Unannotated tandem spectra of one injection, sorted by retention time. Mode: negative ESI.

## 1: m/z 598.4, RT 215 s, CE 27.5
# big peaks
585.9 562.7 589.4 571.5 516.8
# mid-size peaks
583.0 567.0 559.1 511.0 586.8 506.9 579.8
# small peaks
568.4 474.0

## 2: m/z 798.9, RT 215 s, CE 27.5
# big peaks
765.3 754.3 783.4
# mid-size peaks
787.6 775.7 760.7 761.5 749.7
# small peaks
782.7 788.4

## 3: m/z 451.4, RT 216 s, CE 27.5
# big peaks
225.1 433.3
# mid-size peaks
367.3 434.3 226.2

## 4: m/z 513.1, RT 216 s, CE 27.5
# big peaks
451.3
# mid-size peaks
494.4 468.3 495.2
# small peaks
469.4

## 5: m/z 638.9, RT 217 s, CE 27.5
# big peaks
603.3 626.5 612.2 516.8
# mid-size peaks
630.0 625.8 609.0 617.8 599.5
# small peaks
517.5 511.0

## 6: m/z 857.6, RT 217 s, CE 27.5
# big peaks
747.2 746.4

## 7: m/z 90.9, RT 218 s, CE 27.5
# big peaks
90.9
# mid-size peaks
71.0 59.0
# small peaks
88.8

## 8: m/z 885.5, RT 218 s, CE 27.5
# big peaks
774.5
# mid-size peaks
775.5

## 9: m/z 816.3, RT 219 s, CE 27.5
# big peaks
800.7 805.3 796.2
# mid-size peaks
807.3 753.0 801.7 757.8 780.0 803.4 491.8 492.5 806.2 796.9 771.5

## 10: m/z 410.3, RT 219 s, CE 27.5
# big peaks
392.2 263.2 281.1 128.0
# mid-size peaks
393.3 219.2 282.2 264.2
# small peaks
329.1

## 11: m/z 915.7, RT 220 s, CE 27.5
# big peaks
906.8
# mid-size peaks
907.7 897.8 898.6 871.4

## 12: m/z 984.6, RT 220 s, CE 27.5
# big peaks
966.7 909.7
# mid-size peaks
900.6 967.5 918.2 910.5
# small peaks
927.6

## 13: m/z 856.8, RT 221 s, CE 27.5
# big peaks
797.1
# mid-size peaks
801.6 717.0 792.7 797.9 843.5 793.4
# small peaks
717.9 840.0 708.3

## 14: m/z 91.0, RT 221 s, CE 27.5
# big peaks
90.9
# mid-size peaks
70.9
# small peaks
88.9 59.0

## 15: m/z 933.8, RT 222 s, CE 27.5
# big peaks
710.2
# mid-size peaks
681.7 924.6 767.8 758.7 833.8 709.0 591.4 701.7 700.9
# small peaks
711.5 682.5

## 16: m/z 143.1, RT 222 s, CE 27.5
# big peaks
143.0
# small peaks
99.0 125.1

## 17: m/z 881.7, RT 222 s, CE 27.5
# big peaks
821.8 848.1 826.3 792.7
# mid-size peaks
848.8 868.4 793.6 843.2 766.6 871.0 775.9 708.3 837.6 844.2

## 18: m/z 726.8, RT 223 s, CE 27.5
# big peaks
711.3
# mid-size peaks
706.9 696.1 707.8
# small peaks
706.3

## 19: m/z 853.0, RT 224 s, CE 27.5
# big peaks
819.6
# mid-size peaks
815.0 797.9 775.7 764.1 708.6 764.9 766.3
# small peaks
810.2 760.1 793.6

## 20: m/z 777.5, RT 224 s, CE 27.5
# big peaks
762.1
# mid-size peaks
757.5 764.0 758.5 726.0 717.2

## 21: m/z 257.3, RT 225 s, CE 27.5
# big peaks
239.1 195.1
# mid-size peaks
240.1 196.3

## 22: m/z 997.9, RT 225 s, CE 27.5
# big peaks
774.1 745.7
# mid-size peaks
775.1 719.4 710.1 988.6 765.1 831.7 898.5 897.7 738.7 765.8
# small peaks
736.9 979.5

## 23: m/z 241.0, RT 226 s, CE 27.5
# big peaks
198.0
# mid-size peaks
199.2

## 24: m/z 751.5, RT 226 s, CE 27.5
# big peaks
736.1 718.0 707.2
# mid-size peaks
696.0 740.3 674.1 708.5 706.6 731.6 719.0 675.1 713.2 738.1 506.8

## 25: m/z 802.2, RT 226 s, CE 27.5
# big peaks
768.9 757.8 786.8 768.3 775.6
# mid-size peaks
764.4 753.2 780.0 516.7 708.4 791.0 769.9 776.4 766.6

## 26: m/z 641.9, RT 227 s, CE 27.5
# big peaks
516.8 629.3 606.2 614.7
# mid-size peaks
602.4 618.5 621.7 506.8 632.8 626.0 472.2 531.5 546.4 629.9

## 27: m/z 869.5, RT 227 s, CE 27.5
# big peaks
738.5 739.4
# small peaks
659.4

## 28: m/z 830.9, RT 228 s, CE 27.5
# big peaks
786.4 797.5 815.3
# mid-size peaks
816.0 796.8 775.7 785.7 787.2 820.0 810.9 782.1 819.3
# small peaks
793.0 708.4

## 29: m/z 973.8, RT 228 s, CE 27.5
# big peaks
778.7 750.1
# mid-size peaks
779.6 714.4 873.7 743.2 751.0 777.8 956.4 836.3 728.4 769.6 827.1 715.4

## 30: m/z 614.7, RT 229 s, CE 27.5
# big peaks
581.7 599.4
# mid-size peaks
604.0 570.6 423.4 601.4 577.0
# small peaks
594.8

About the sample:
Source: Rattus norvegicus
Instrument: Thermo Q Exactive Orbitrap
Material: brain tissue
Method: negative mode, reversed phase C18-PFP
Run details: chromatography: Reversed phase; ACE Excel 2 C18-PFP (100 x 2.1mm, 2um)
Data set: Cocaine administration and withdrawal
Accession: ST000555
